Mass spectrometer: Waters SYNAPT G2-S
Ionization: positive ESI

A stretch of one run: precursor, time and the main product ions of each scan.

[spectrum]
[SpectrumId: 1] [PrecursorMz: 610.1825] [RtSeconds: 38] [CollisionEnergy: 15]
mz|RA
147.0654|0.185
207.0338|0.087
221.0801|0.158
221.0853|0.479
250.9683|0.124
266.9998|0.792
268.0009|0.093
269.0005|0.091
281.0523|0.756
282.0527|0.236
283.0510|0.115
326.9673|0.078
327.9656|0.070
355.0704|1.000
356.0697|0.451
357.0633|0.135
357.0746|0.172
400.9852|0.264

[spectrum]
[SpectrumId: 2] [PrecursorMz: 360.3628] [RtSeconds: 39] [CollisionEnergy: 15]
mz|RA
111.0703|0.057
116.0094|0.056
149.0224|0.055
166.1257|0.076
170.7871|0.115
220.1647|0.079
223.7454|0.061
237.9695|0.057
245.7767|0.067
257.9326|0.065
266.2435|0.068
268.3003|1.000
269.3062|0.343
303.1439|0.079
327.9672|0.064
329.0697|0.064
335.0417|0.064
360.3618|0.844

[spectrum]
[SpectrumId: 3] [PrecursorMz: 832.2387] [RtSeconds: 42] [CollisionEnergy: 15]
mz|RA
147.0665|0.167
207.0285|0.073
207.0349|0.083
221.0853|0.576
266.9988|0.287
281.0514|0.513
282.0509|0.179
283.0494|0.153
341.0174|0.238
341.0247|0.081
355.0695|1.000
356.0685|0.321
357.0649|0.143
400.9853|0.153
415.0377|0.111
429.0807|0.061
429.0901|0.107
832.2315|0.083

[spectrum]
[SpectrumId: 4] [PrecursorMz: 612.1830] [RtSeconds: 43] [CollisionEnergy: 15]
mz|RA
147.0665|0.353
148.0656|0.226
221.0829|0.656
222.0831|0.261
223.0828|0.449
266.9998|0.917
267.9985|0.441
268.9970|0.644
281.0506|0.991
282.0494|0.410
327.9679|0.167
355.0721|0.791
356.0697|1.000
357.0623|0.577
357.0705|0.940
358.0675|0.193
358.0733|0.415
401.9854|0.161

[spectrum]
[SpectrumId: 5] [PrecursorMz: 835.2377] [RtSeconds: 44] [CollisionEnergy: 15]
mz|RA
112.8956|0.286
147.0673|0.589
221.0830|0.669
266.9974|0.187
268.9995|0.222
281.0497|0.545
282.0523|0.506
283.0485|0.835
284.0482|0.257
326.9694|0.182
342.0179|0.285
343.0151|0.246
355.0702|0.813
356.0706|0.775
357.0705|1.000
416.0414|0.188
577.8741|0.201
632.0293|0.181

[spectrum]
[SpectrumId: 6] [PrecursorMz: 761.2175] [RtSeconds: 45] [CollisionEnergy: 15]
mz|RA
147.0648|0.385
149.0440|0.147
221.0858|0.458
222.0877|0.197
223.0838|0.152
281.0504|1.000
282.0527|0.531
283.0476|0.656
284.0448|0.312
328.9656|0.260
341.0213|0.253
343.0132|0.268
343.0213|0.331
344.0186|0.162
355.0704|0.226
356.0671|0.213
505.1032|0.254
507.1078|0.189

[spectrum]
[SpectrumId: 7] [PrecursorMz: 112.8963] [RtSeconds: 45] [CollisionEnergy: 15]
mz|RA
106.3547|0.933
107.9953|1.000

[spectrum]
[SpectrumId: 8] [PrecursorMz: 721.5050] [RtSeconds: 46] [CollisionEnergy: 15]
mz|RA
114.8915|0.453
171.1431|0.326
184.0706|0.326
329.8457|0.382
338.8490|0.397
355.0790|0.340
378.8517|0.354
387.6908|0.354
412.8210|0.340
445.2869|0.397
452.8624|0.368
475.2730|0.467
482.3362|0.510
499.1845|0.354
584.6449|0.397
615.5127|0.340
693.4540|0.425
721.4956|1.000

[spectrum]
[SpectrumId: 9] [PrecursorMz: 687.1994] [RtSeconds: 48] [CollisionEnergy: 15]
mz|RA
147.0666|0.488
207.0339|0.431
221.0852|1.000
222.0833|0.258
223.0835|0.351
268.0034|0.272
282.0545|0.258
341.0138|0.287
341.0224|0.492
342.0169|0.549
343.0107|0.473
343.0182|0.819
356.0723|0.290
357.0700|0.566
431.0818|0.371
431.0910|0.353
432.0934|0.356
558.8458|0.283

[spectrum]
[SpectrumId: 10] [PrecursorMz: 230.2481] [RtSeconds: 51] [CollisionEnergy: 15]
mz|RA
105.0704|1.000
113.0734|0.442
132.0583|0.460
144.8869|0.326
172.0194|0.512
176.1080|0.512
178.1174|0.651
182.0581|0.326
184.1690|0.372
186.2152|0.535
189.1127|0.465
212.2371|0.814
230.2494|0.514

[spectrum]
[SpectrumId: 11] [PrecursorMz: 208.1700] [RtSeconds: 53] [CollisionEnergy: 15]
mz|RA
106.0653|0.027
107.0516|0.024
115.8484|0.079
123.0658|0.029
151.1000|0.025
162.0928|0.102
163.0973|0.066
176.1041|0.113
176.1108|0.026
177.1095|0.041
177.1152|0.062
178.1224|0.453
192.1389|0.896
193.1447|0.587
193.1689|0.063
194.1530|0.031
194.1744|0.024
208.1695|1.000

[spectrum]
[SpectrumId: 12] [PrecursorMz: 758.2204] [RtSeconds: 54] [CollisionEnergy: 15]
mz|RA
147.0645|0.157
147.0685|0.112
207.0327|0.194
221.0831|0.175
221.0879|0.097
267.0000|0.106
281.0517|1.000
282.0515|0.276
283.0482|0.136
326.9643|0.110
341.0167|0.446
342.0197|0.111
343.0146|0.112
355.0696|0.119
356.0765|0.103
415.0364|0.178
429.0893|0.174
503.1085|0.108

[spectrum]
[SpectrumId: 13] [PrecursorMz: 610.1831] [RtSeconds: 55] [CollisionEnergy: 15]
mz|RA
147.0661|0.144
221.0836|0.442
266.0259|0.052
266.9994|0.657
267.9973|0.071
268.9968|0.061
281.0511|0.445
282.0511|0.113
283.0495|0.063
283.2654|0.046
326.9620|0.042
355.0695|1.000
356.0694|0.278
357.0683|0.137
400.9797|0.108
400.9873|0.071
401.9843|0.073
402.9876|0.045

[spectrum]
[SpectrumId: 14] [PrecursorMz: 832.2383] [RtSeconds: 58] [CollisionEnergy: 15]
mz|RA
147.0663|0.185
207.0325|0.278
221.0836|0.490
266.9999|0.359
268.0010|0.094
281.0516|0.852
282.0522|0.135
283.0512|0.103
324.9890|0.065
326.9654|0.148
341.0174|0.355
342.0194|0.094
355.0695|1.000
356.0685|0.379
357.0656|0.160
400.9840|0.173
415.0356|0.101
832.2397|0.147

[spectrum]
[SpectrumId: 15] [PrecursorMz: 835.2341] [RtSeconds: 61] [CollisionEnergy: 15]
mz|RA
147.0645|0.254
148.0713|0.139
158.1148|0.147
207.0335|0.153
221.0844|0.301
222.0869|0.188
223.0831|0.157
267.0031|0.157
267.9982|0.146
281.0497|0.448
282.0451|0.171
282.0543|0.165
283.0507|0.274
342.0216|0.213
343.0205|0.177
355.0698|0.838
356.0717|0.586
357.0668|1.000

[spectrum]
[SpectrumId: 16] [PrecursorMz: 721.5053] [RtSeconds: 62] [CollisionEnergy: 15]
mz|RA
112.8975|1.000
135.0969|0.456
207.1190|0.433
236.8850|0.399
246.7774|0.388
247.2038|0.365
360.1622|0.342
372.6620|0.330
374.6602|0.285
429.2031|0.296
470.0855|0.798
493.4098|0.353
522.6625|0.524
558.6906|0.342
584.1893|0.296
702.3571|0.376
706.5278|0.365
721.4949|0.962

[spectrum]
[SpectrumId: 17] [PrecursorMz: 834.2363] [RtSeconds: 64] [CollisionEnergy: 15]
mz|RA
147.0643|0.140
221.0856|0.662
222.0866|0.274
223.0832|0.176
266.9999|0.321
267.9987|0.180
281.0503|0.648
282.0500|0.528
283.0540|0.306
326.9648|0.176
341.0132|0.210
342.0135|0.157
342.0221|0.189
355.0696|1.000
356.0707|0.903
357.0629|0.264
357.0695|0.184
834.2458|0.210

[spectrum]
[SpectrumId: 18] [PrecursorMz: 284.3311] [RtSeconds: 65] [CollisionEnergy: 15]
mz|RA
155.0273|0.031
163.8840|0.031
165.1666|0.039
181.0848|0.030
183.0986|0.032
184.1681|0.031
187.1464|0.039
193.0095|0.034
209.0361|0.029
209.0419|0.043
222.9391|0.065
227.1269|0.058
237.1703|0.030
240.2335|0.032
250.9700|0.032
266.9998|0.041
269.9888|0.032
284.3305|1.000

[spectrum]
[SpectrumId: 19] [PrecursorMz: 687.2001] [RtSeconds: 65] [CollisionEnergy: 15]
mz|RA
112.8952|0.120
147.0644|0.143
221.0819|0.241
221.0898|0.149
223.0829|0.189
266.9985|0.113
267.9997|0.106
341.0173|0.180
342.0137|0.326
342.0262|0.162
343.0177|1.000
344.0147|0.144
355.0669|0.120
357.0685|0.146
402.9833|0.156
429.0894|0.136
431.0824|0.130
432.0889|0.246

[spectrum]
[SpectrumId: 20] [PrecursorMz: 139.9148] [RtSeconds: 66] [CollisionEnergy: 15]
mz|RA
101.9506|0.575
110.0866|0.493
123.0922|1.000

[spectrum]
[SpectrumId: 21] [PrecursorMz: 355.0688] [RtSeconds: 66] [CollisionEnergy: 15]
mz|RA
121.1016|0.093
123.1181|0.065
143.1387|1.000
167.0681|0.063
182.9369|0.121
185.1126|0.083
202.1233|0.055
221.1053|0.052
222.9345|0.089
223.9514|0.055
250.9606|0.050
250.9672|0.172
252.9659|0.093
252.9724|0.050
256.2014|0.065
267.0016|0.120
268.9945|0.079
341.0145|0.065

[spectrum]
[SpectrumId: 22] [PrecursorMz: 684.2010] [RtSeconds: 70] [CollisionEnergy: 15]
mz|RA
147.0664|0.259
207.0314|0.330
207.0359|0.178
208.0336|0.105
221.0847|0.454
222.0828|0.078
266.9985|0.333
281.0512|0.193
324.9862|0.127
341.0186|1.000
342.0174|0.381
343.0140|0.222
355.0695|0.422
356.0714|0.123
400.9839|0.160
429.0876|0.472
430.0881|0.133
684.1939|0.123

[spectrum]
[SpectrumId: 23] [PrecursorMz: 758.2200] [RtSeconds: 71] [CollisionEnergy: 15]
mz|RA
147.0649|0.216
207.0326|0.148
221.0851|0.183
222.0851|0.072
281.0508|1.000
282.0529|0.274
283.0479|0.083
326.9666|0.182
341.0170|0.466
342.0187|0.143
355.0705|0.226
356.0739|0.068
415.0330|0.141
416.0367|0.069
429.0880|0.088
430.0846|0.085
503.1066|0.135
758.2203|0.077

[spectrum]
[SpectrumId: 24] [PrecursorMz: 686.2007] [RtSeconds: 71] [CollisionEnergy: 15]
mz|RA
147.0658|0.476
207.0326|0.367
221.0840|0.579
267.0001|0.354
267.9968|0.211
268.9968|0.223
281.0497|0.516
282.0541|0.300
326.9818|0.229
341.0197|1.000
342.0183|0.572
343.0153|0.783
356.0704|0.207
357.0692|0.256
429.0886|0.401
430.0878|0.844
431.0879|0.376
686.1944|0.210

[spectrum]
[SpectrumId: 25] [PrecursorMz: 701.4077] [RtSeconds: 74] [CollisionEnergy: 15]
mz|RA
495.2636|0.006
659.2714|0.006
659.2881|0.036
660.2904|0.034
701.4084|1.000

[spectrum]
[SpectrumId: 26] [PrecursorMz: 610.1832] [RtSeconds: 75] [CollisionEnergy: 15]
mz|RA
147.0654|0.270
221.0852|0.481
250.9683|0.131
267.0000|0.567
281.0474|0.292
281.0538|0.311
327.0797|0.126
328.0825|0.140
355.0703|1.000
356.0682|0.250
357.0667|0.228
384.1426|0.228
400.9845|0.289
441.2076|0.217
496.2651|0.190
497.2666|0.155
497.2780|0.149
553.3358|0.135

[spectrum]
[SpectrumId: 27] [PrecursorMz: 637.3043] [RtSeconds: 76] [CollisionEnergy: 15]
mz|RA
141.0701|0.027
147.1173|0.067
163.0160|0.027
239.0468|0.048
337.0234|0.427
338.0270|0.051
393.0859|0.194
394.0891|0.026
413.0545|0.023
469.1163|0.132
470.1204|0.028
525.1793|0.455
526.1823|0.122
581.2418|1.000
582.2458|0.269
583.2487|0.060
637.3041|0.418

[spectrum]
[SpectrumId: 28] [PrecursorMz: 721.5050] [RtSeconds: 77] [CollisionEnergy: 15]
mz|RA
109.1051|0.075
154.1262|0.062
157.8839|1.000
210.0862|0.085
216.1198|0.118
261.2114|0.058
281.0506|0.058
283.2641|0.109
340.3222|0.056
345.0930|0.054
371.1008|0.089
415.0571|0.062
434.0574|0.068
488.1750|0.054
524.5143|0.058
663.4572|0.066
719.3801|0.085
721.5014|0.525

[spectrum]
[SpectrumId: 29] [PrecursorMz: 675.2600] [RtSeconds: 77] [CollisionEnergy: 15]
mz|RA
107.0736|0.035
127.0504|0.235
139.0522|0.032
165.0485|0.278
170.0583|0.038
210.0874|1.000
211.0916|0.074
283.2604|0.040
304.1662|0.278
343.0757|0.083
371.1042|0.089
373.1018|0.042
409.1733|0.101
513.2468|0.369
514.2499|0.091
621.2311|0.038
658.3850|0.030
675.2587|0.913

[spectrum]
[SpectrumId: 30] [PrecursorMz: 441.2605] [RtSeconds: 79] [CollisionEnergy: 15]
mz|RA
105.0696|0.188
121.1035|0.174
127.0411|0.137
147.1163|0.131
165.0485|1.000
165.0906|0.141
170.0552|0.160
213.1115|0.130
227.1083|0.138
252.2666|0.186
256.1694|0.243
257.1725|0.193
264.2666|0.186
328.0791|0.135
343.0715|0.184
343.1888|0.185
424.3497|0.435
425.3584|0.154

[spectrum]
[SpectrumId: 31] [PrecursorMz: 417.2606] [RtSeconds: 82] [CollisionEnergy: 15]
mz|RA
119.0862|0.110
120.0896|0.052
417.2607|1.000

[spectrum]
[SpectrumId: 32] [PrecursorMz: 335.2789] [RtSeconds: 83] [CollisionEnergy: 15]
mz|RA
105.0721|0.930
106.0649|0.360
107.0877|0.450
109.0663|0.436
119.0873|0.450
133.0886|0.750
142.0782|0.390
150.0875|0.580
163.0298|0.990
164.0365|0.689
166.0539|0.360
173.0305|1.000
184.1682|0.632
200.1270|0.470
242.1998|0.370
242.2760|0.478
249.1251|0.350
250.1231|0.400

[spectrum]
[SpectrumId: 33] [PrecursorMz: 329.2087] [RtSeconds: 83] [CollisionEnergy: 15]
mz|RA
105.0710|0.102
131.0860|0.045
133.1025|0.077
157.1008|0.052
159.1183|0.035
164.1121|0.035
165.0493|0.052
171.0818|0.046
175.0175|0.271
176.0195|0.068
212.2354|0.035
216.0995|0.050
216.1109|0.037
224.1508|0.036
240.2687|1.000
241.2675|0.087
241.2734|0.065
286.1981|0.034

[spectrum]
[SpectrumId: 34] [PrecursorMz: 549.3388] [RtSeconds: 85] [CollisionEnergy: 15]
mz|RA
549.3389|1.000

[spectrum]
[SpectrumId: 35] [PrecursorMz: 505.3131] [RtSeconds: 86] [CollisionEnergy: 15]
mz|RA
505.3132|1.000

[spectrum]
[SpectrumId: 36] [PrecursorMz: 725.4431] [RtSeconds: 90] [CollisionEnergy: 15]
mz|RA
725.4429|1.000

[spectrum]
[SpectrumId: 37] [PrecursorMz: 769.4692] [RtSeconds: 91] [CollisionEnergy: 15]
mz|RA
769.4689|1.000

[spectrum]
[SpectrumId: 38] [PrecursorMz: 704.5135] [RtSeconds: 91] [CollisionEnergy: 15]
mz|RA
117.0925|0.031
131.0716|0.031
133.0872|0.322
177.1105|0.036
178.1130|0.035
185.1916|0.030
221.1348|0.035
221.1404|0.042
265.1651|0.040
273.2425|0.030
468.7626|0.029
547.3312|0.097
574.2326|0.036
687.4885|0.365
688.4855|0.193
688.5068|0.041
695.5097|0.028
704.5104|1.000

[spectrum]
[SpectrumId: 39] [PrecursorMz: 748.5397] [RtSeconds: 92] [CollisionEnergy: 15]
mz|RA
117.0930|0.043
133.0862|0.167
134.0900|0.048
141.1653|0.030
175.0975|0.028
177.1118|0.130
177.1635|0.031
185.1933|0.084
472.1788|0.036
657.3726|0.029
681.7869|0.030
731.5137|0.518
732.5036|0.101
732.5159|0.093
732.5311|0.045
733.5111|0.060
748.5369|1.000
748.5481|0.553

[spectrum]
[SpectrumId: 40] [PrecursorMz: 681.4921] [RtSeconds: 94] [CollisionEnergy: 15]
mz|RA
133.0881|0.290
147.0646|0.232
147.0682|0.091
177.1128|0.108
207.0314|0.399
221.0856|0.097
266.9986|0.244
281.0483|0.256
281.0547|0.091
324.9867|0.178
325.9843|0.083
341.0182|1.000
342.0170|0.176
355.0710|0.481
356.0675|0.062
400.9876|0.133
429.0843|0.654
495.2602|0.130

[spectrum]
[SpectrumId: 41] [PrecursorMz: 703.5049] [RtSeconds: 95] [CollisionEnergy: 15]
mz|RA
102.0685|0.411
111.1206|0.160
115.0768|0.193
124.0799|0.621
133.0860|1.000
177.1130|0.405
199.1236|0.163
221.1379|0.153
417.0111|0.146
569.3484|0.171
613.2368|0.162
687.4849|0.163
687.4963|0.329
694.9946|0.322
695.9773|0.184
695.9960|0.337
703.5030|0.637
703.5143|0.931

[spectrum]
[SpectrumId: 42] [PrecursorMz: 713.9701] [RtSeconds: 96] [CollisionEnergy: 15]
mz|RA
102.0926|0.667
122.0750|0.428
128.1035|0.428
133.0857|1.000
135.9984|0.453
202.1106|0.872
327.2328|0.376
367.1932|0.444
369.8321|0.393
434.1111|0.450
499.1625|0.496
617.9066|0.659
658.9384|0.530
697.4160|0.470
698.3231|0.393
702.3743|0.504
705.9555|0.470
712.4153|0.419

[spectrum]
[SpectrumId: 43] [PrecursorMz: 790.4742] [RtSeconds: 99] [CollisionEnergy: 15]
mz|RA
125.0008|0.071
184.0736|1.000
185.0792|0.023
669.4816|0.047
790.4734|0.085

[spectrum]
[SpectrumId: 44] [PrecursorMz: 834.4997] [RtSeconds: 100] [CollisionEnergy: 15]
mz|RA
125.0003|0.055
184.0740|1.000
185.0769|0.077

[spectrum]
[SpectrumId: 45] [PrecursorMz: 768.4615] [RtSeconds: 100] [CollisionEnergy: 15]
mz|RA
125.0006|0.082
146.9821|0.046
184.0735|1.000
185.0761|0.091
623.5035|0.022
624.5088|0.023
643.4619|0.031
644.4661|0.022
645.4825|0.439
646.4897|0.235
647.4931|0.040
647.5039|0.044
768.4729|0.056

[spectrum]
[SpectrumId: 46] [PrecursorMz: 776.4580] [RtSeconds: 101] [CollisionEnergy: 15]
mz|RA
125.0004|0.069
184.0736|1.000

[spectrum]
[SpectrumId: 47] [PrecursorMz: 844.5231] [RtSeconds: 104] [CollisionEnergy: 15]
mz|RA
162.9562|0.020
184.0738|0.041
623.5027|0.028
661.4573|0.079
662.4605|0.042
784.4359|0.019
785.4500|0.660
786.4525|0.324
787.4594|0.184
788.4619|0.048
844.5228|1.000

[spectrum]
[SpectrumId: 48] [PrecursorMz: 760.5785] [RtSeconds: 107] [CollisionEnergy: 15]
mz|RA
125.0004|0.067
184.0739|1.000
185.0769|0.119
186.0780|0.023
760.5776|0.108

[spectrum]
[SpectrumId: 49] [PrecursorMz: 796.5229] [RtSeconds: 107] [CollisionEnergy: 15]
mz|RA
162.9562|0.029
184.0736|0.126
575.5031|0.040
576.5064|0.016
613.4583|0.027
614.4608|0.014
736.4369|0.026
737.4497|0.667
738.4531|0.294
739.4579|0.131
740.4631|0.033
796.5236|1.000

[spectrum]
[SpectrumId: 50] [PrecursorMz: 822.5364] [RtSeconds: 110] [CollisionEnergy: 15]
mz|RA
125.0003|0.060
184.0735|1.000
185.0770|0.074
761.4479|0.025
762.4536|0.110
763.4620|0.219
764.4638|0.094
765.4767|0.079
766.4836|0.031
804.5507|0.056
805.5577|0.035
820.5213|0.021
822.5380|0.371

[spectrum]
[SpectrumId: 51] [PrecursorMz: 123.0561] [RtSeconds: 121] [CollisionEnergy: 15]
mz|RA
104.0969|0.013
105.1315|0.051
107.0648|0.015
109.0759|0.029
113.1045|0.014
121.0767|0.019
123.0558|1.000

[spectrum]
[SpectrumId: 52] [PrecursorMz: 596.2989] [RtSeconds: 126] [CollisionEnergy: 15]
mz|RA
126.0253|0.125
127.0322|0.194
185.0991|1.000
186.1084|0.090
198.1054|0.346
201.1020|0.090
210.1059|0.288
211.1109|0.150
211.1167|0.175
212.1229|0.109
278.1852|0.372
354.1863|0.130
384.1961|0.159
552.3103|0.947
553.3118|0.250
554.3127|0.147
555.2459|0.092
596.2985|0.417

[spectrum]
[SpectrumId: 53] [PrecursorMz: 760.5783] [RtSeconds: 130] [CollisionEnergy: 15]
mz|RA
125.0004|0.080
184.0738|1.000
185.0770|0.118
186.0791|0.029
281.0513|0.045
282.0503|0.028
283.0519|0.021
623.4970|0.027
760.5785|0.123

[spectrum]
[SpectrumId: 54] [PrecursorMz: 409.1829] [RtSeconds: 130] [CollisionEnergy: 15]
mz|RA
119.0845|0.017
135.0102|0.017
161.0870|0.010
163.0628|0.011
171.1205|0.020
185.0975|0.018
187.1485|0.013
189.1653|0.016
208.0689|0.018
219.0894|0.014
244.0594|0.013
268.1010|0.010
271.1661|0.012
290.9604|0.011
334.2782|0.012
349.2046|0.013
395.1801|0.013
409.1825|1.000

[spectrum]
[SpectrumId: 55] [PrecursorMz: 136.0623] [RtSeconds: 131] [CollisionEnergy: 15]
mz|RA
107.0587|0.093
118.0629|0.057
119.0301|0.065
119.0350|0.452
119.0394|0.211
122.0236|0.073
136.0626|1.000

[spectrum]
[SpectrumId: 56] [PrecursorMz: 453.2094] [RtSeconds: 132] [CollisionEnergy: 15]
mz|RA
117.8848|0.007
171.1154|0.007
191.8938|0.006
195.0783|0.007
201.1618|0.008
234.2207|0.007
279.9232|0.008
296.2958|0.008
313.2220|0.010
322.9243|0.007
388.8179|0.007
389.3930|0.007
391.2358|0.008
412.4330|0.007
412.7048|0.006
444.6679|0.006
445.7312|0.008
453.2091|1.000

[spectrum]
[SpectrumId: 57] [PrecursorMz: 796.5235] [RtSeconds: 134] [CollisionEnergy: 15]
mz|RA
162.9541|0.087
184.0732|0.262
575.5027|0.049
590.1882|0.020
592.2072|0.063
593.2127|0.021
613.4564|0.036
613.4698|0.033
666.8661|0.023
736.4238|0.022
736.4436|0.039
737.4479|0.542
737.4628|0.167
738.4543|0.275
739.4526|0.152
739.4700|0.056
740.4731|0.026
796.5231|1.000

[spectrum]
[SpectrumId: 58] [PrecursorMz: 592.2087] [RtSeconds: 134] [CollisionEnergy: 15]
mz|RA
127.0354|0.012
185.0985|0.009
185.1034|0.006
195.0558|0.006
195.0612|0.008
201.1020|0.011
210.1044|0.007
211.1127|0.009
254.1371|0.006
356.1982|0.009
541.7826|0.006
550.2885|0.007
550.3013|0.008
551.2977|0.009
552.3036|0.030
554.2392|0.018
554.2490|0.010
592.2090|1.000

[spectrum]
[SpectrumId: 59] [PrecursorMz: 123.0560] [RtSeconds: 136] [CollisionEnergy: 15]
mz|RA
102.1055|0.017
106.0272|0.024
106.0313|0.028
106.8807|0.023
109.9480|0.009
111.0081|0.012
111.9935|0.016
113.9141|0.013
114.8762|0.017
115.0029|0.009
115.1084|0.009
115.8881|0.011
120.1318|0.012
121.0752|0.009
123.0559|1.000

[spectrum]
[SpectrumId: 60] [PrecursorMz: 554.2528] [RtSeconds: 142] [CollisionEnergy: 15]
mz|RA
163.9780|0.055
411.2239|0.116
411.2352|0.161
412.2279|0.049
413.2284|0.059
429.2392|0.412
430.2396|0.036
431.2391|0.050
500.2187|0.506
501.2254|0.159
518.2305|0.462
519.2330|0.130
520.2289|0.087
536.2300|0.193
536.2430|0.375
537.2448|0.189
538.2379|0.084
554.2504|1.000
